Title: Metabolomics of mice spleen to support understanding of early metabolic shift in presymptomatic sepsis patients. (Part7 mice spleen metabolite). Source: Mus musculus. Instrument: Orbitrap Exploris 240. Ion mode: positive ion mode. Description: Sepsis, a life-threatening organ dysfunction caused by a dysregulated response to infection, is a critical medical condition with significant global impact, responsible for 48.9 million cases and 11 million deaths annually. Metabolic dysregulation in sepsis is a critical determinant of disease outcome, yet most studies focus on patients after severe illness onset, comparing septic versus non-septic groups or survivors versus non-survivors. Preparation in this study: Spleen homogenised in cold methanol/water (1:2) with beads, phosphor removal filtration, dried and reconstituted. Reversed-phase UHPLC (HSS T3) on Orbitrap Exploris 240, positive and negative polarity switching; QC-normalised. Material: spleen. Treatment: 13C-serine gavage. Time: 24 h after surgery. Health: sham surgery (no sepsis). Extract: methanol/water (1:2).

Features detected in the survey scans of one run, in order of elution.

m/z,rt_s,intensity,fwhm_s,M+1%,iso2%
581.280,284,6.0e5,3,-,-
830.111,284,6.0e5,3,-,-
815.476,284,5.9e5,3,-,-
706.064,284,5.7e5,3,102,-
652.984,284,5.6e5,2,-,-
581.079,284,5.4e5,4,-,-
90.055,284,5.3e5,4,-,-
653.976,284,4.7e5,4,-,-
643.624,284,4.6e5,3,-,-
715.470,284,4.6e5,3,-,-
243.176,284,4.3e5,3,-,-
815.225,284,4.2e5,3,-,-
718.970,284,4.1e5,4,68,-
719.071,284,4.1e5,3,-,-
185.165,284,3.8e5,3,-,-
696.025,284,3.6e5,4,-,-
725.847,284,3.6e5,5,-,-
581.380,284,3.5e5,3,-,-
784.516,284,3.4e5,3,174,-
644.022,284,3.3e5,3,-,-
654.066,284,3.3e5,3,-,-
811.928,284,3.1e5,3,-,-
272.160,284,2.8e5,3,-,-
726.223,285,2.5e6,3,-,-
726.098,285,2.0e6,3,-,-
726.348,285,1.9e6,3,-,-
343.209,285,1.4e6,3,15,-
263.124,285,1.1e6,3,-,-
829.825,285,8.9e5,3,-,-
643.723,285,8.9e5,3,-,-
643.923,285,8.0e5,3,-,-
829.681,285,7.9e5,3,-,-
829.967,285,6.9e5,3,-,-
726.724,285,6.7e5,3,-,-
676.608,285,6.1e5,3,-,-
581.180,285,5.6e5,3,-,-
829.539,285,5.6e5,3,-,-
830.254,285,5.3e5,3,-,-
659.760,285,4.3e5,3,-,-
811.727,285,4.2e5,3,-,-
